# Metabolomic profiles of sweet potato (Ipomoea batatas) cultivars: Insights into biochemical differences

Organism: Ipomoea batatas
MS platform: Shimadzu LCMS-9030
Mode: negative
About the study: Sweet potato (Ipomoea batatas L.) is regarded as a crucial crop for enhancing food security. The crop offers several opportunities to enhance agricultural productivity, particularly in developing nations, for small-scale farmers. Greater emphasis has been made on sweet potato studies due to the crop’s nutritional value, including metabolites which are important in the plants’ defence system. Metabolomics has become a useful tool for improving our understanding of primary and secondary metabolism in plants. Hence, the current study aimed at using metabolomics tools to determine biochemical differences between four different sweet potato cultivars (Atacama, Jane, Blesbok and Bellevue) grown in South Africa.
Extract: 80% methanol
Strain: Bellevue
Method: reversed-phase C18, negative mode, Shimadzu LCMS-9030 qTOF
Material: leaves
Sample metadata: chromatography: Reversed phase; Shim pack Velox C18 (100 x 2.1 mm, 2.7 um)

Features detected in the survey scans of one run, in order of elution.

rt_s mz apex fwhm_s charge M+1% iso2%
222 626.6939 1.1e3 4 - - -
222 627.9258 9.2e2 3 - - -
223 626.2900 3.7e3 5 - - -
223 641.1530 3.0e3 5 1 44 -
223 625.5041 1.5e3 2 - - -
223 626.7248 1.4e3 4 - - -
223 625.9100 1.2e3 3 - - -
223 625.7258 1.0e3 2 - - -
223 625.4019 2.0e3 2 3 100 -
223 626.8431 1.8e3 4 - - -
223 338.0963 1.7e3 4 - - -
223 625.6325 1.2e3 2 - - -
223 624.9011 1.0e3 3 - - -
223 626.4571 1.0e3 5 - - -
223 431.1933 2.1e3 5 1 26 -
223 961.2283 2.1e3 4 1 59 -
223 625.8918 1.5e3 2 - - -
223 626.6326 1.4e3 4 3 110 -
223 626.6655 1.4e3 4 3 108 -
223 626.4792 1.2e3 4 3 180 -
223 626.8752 2.4e3 4 - - -
223 625.8177 1.5e3 1 - - -
223 629.1534 1.5e3 5 - - -
223 628.0002 9.7e2 3 - - -
224 626.0736 2.4e3 4 - - -
224 481.1148 1.4e3 4 - - -
224 625.5774 1.1e3 4 - - -
224 694.1343 9.7e2 3 - - -
224 723.1161 2.9e3 5 1 31 -
224 542.1373 2.4e3 4 2 56 -
224 526.1245 1.5e3 4 2 62 -
224 625.5134 1.3e3 2 - - -
224 817.1813 1.2e3 2 - - -
224 709.1420 1.0e3 3 - - -
224 663.1181 2.9e3 5 1 39 -
224 625.8354 1.2e3 4 - - -
224 707.1255 1.1e3 4 - - -
224 433.1146 3.4e3 4 - - -
224 613.1575 2.0e3 7 - - -
224 564.6390 1.1e3 3 - - -
224 626.0199 2.4e3 1 - - -
224 471.1516 1.6e3 7 - - -
224 349.0062 9.4e2 4 - - -
224 626.5478 9.0e2 2 - - -
225 477.1048 1.3e3 3 - - -
225 679.1859 2.2e3 4 1 32 -
225 625.8543 1.8e3 3 - - -
225 939.2426 1.4e3 3 1 52 -
225 625.7453 1.4e3 2 - - -
225 429.1407 1.3e3 2 - - -
225 817.2179 1.1e3 2 - - -
225 625.3944 9.9e2 1 - - -
225 625.7840 9.5e2 2 - - -
225 563.2378 9.2e2 3 - - -
225 787.1764 1.6e3 2 1 54 -
225 853.2193 1.3e3 2 - - -
225 820.6994 1.1e3 3 - - -
225 396.1967 1.1e3 3 - - -
225 449.1099 1.0e3 2 - - -
225 543.1367 9.1e2 4 - - -
225 665.1734 4.0e3 3 1 45 -
225 821.1950 2.7e3 7 1 41 -
225 498.1200 2.4e3 3 1 27 -
225 573.0573 2.3e3 5 1 36 -
225 819.2190 2.1e3 3 - - -
225 548.1364 2.0e3 4 2 51 -
225 437.2044 1.4e3 3 - - -
226 461.1676 3.3e3 3 1 26 -
226 555.1427 2.1e3 2 2 59 -
226 516.2129 1.4e3 1 - - -
226 570.6512 1.1e3 3 2 93 -
226 625.2589 1.1e3 2 - - -
226 678.1769 2.6e3 3 - - -
226 857.2205 2.1e3 3 - - -
226 554.1364 1.4e3 2 2 57 -
226 610.1508 9.8e2 3 - - -
226 763.2109 3.0e3 3 1 40 -
226 515.0515 2.6e3 6 - - -
226 570.1485 2.3e3 3 - - -
226 335.0775 1.7e3 5 - - -
226 516.4452 1.5e3 10 - - -
227 516.0167 3.5e3 3 - - -
227 518.2481 1.2e3 11 - - -
227 883.2320 2.5e3 5 1 62 -
227 517.5953 1.9e3 10 - - -
227 357.1195 1.4e3 5 - - -
227 515.9661 3.8e3 11 2 75 -
227 515.5152 2.5e3 10 - - -
227 515.7835 3.3e3 9 - - -
227 257.0565 1.8e3 9 - - -
227 516.4235 1.5e3 9 2 96 -
227 518.2147 1.4e3 11 - - -
227 517.4826 1.1e3 12 - - -
227 667.1503 9.6e2 2 - - -
227 518.7316 9.4e2 11 1 55 -
228 517.0550 2.2e3 11 - - -
228 517.6221 1.5e3 10 - - -
228 517.7849 1.5e3 2 - - -
228 515.4861 3.6e3 11 - - -
228 516.3433 2.9e3 5 - - -
228 516.3670 2.6e3 11 - - -
228 516.5027 2.6e3 11 - - -
228 517.7318 1.9e3 11 - - -
228 518.6469 1.1e3 10 - - -
228 615.0976 9.4e2 5 - - -
229 516.2619 3.8e3 12 - - -
229 516.7180 3.0e3 10 - - -
229 516.9861 1.4e3 11 - - -
229 821.1081 1.2e3 3 - - -
229 517.2970 2.0e3 9 - - -
229 514.6144 1.0e3 4 - - -
229 516.5872 3.2e3 10 - - -
229 518.0745 9.0e2 14 - - -
229 135.0447 1.6e3 9 - - -
229 179.0350 1.6e3 9 - - -
229 515.3702 1.2e3 3 - - -
230 512.7200 9.9e2 2 - - -
230 517.0185 2.1e3 10 - - -
230 984.2921 2.0e3 4 - - -
230 513.3360 9.2e2 2 - - -
230 451.0897 2.4e3 4 1 29 -
230 465.1443 1.4e3 5 - - -
231 983.2884 3.7e3 5 - - -
231 900.1273 1.9e3 4 - - -
231 517.8095 9.9e2 11 - - -
231 887.2060 1.4e3 3 - - -
231 805.1998 1.3e3 4 - - -
231 395.1506 1.1e3 4 - - -
231 519.2309 9.8e2 8 - - -
231 985.2940 1.1e3 6 - - -
231 579.1363 9.1e2 4 - - -
231 979.2188 3.8e3 4 1 53 28
231 301.0354 2.7e3 6 1 17 -
231 597.1022 2.6e3 11 - - -
231 977.2277 1.0e3 2 - - -
231 822.2342 2.4e3 7 1 58 28
231 993.2336 2.2e3 5 - - -
231 433.2086 2.0e3 6 - - -
231 371.0778 1.9e3 3 - - -
231 643.0349 9.6e2 6 - - -
232 517.3203 1.5e3 2 - - -
232 845.0923 9.4e2 2 - - -
232 515.8851 3.1e3 11 - - -
232 516.3957 2.8e3 10 - - -
232 516.5292 2.5e3 12 - - -
232 599.1456 1.9e3 4 - - -
232 517.2051 1.7e3 11 - - -
232 517.5153 1.4e3 2 - - -
232 516.0268 1.4e3 6 - - -
232 517.6444 2.4e3 5 - - -
232 515.5337 2.2e3 11 - - -
232 439.1827 1.2e3 6 - - -
232 598.1049 9.6e2 11 - - -
232 518.5751 9.0e2 11 - - -
233 516.8415 2.4e3 10 - - -
233 967.2917 9.0e2 4 - - -
233 515.8350 3.8e3 9 - - -
233 614.0973 2.3e3 12 - - -
233 516.2103 2.2e3 5 - - -
233 516.9037 1.5e3 12 - - -
233 994.2364 1.1e3 6 1 66 -
233 627.1747 9.1e2 5 - - -
233 515.9396 3.6e3 3 - - -
233 990.2418 2.7e3 4 1 42 -
233 516.0783 2.7e3 9 - - -
233 517.2674 2.4e3 12 - - -
233 517.7025 1.8e3 12 - - -
233 515.7326 3.6e3 9 - - -
233 516.6641 3.4e3 11 - - -
233 516.7442 3.4e3 10 - - -
233 516.6918 2.7e3 11 - - -
233 516.8744 1.8e3 11 - - -
233 173.0455 1.7e3 4 - - -
233 517.7587 1.6e3 10 - - -
233 517.3421 9.1e2 10 - - -
233 515.5693 3.6e3 10 - - -
233 516.5564 2.6e3 11 - - -
233 517.5587 1.6e3 7 - - -
233 435.2236 9.4e2 6 - - -
234 516.6156 3.1e3 9 3 54 -
234 515.9955 2.9e3 11 - - -
234 516.8055 2.5e3 11 - - -
234 516.7743 2.9e3 11 - - -
234 517.2354 2.4e3 15 - - -
234 517.6734 2.0e3 10 1 44 -
234 517.0915 1.9e3 14 - - -
234 367.1060 3.0e3 7 - - -
234 513.1637 1.3e3 6 - - -
235 474.1132 1.7e3 10 - - -
235 871.2314 1.3e3 7 - - -
235 562.1360 1.2e3 8 - - -
235 516.6369 3.2e3 12 - - -
235 463.2554 2.5e3 4 1 34 -
235 514.9875 2.3e3 2 - - -
235 963.2430 1.2e3 4 - - -
235 679.1592 1.0e3 2 - - -
235 821.2342 2.5e3 9 - - -
235 885.2486 2.1e3 4 1 53 -
235 519.1949 2.0e3 5 - - -
235 821.1088 2.5e3 3 1 41 25
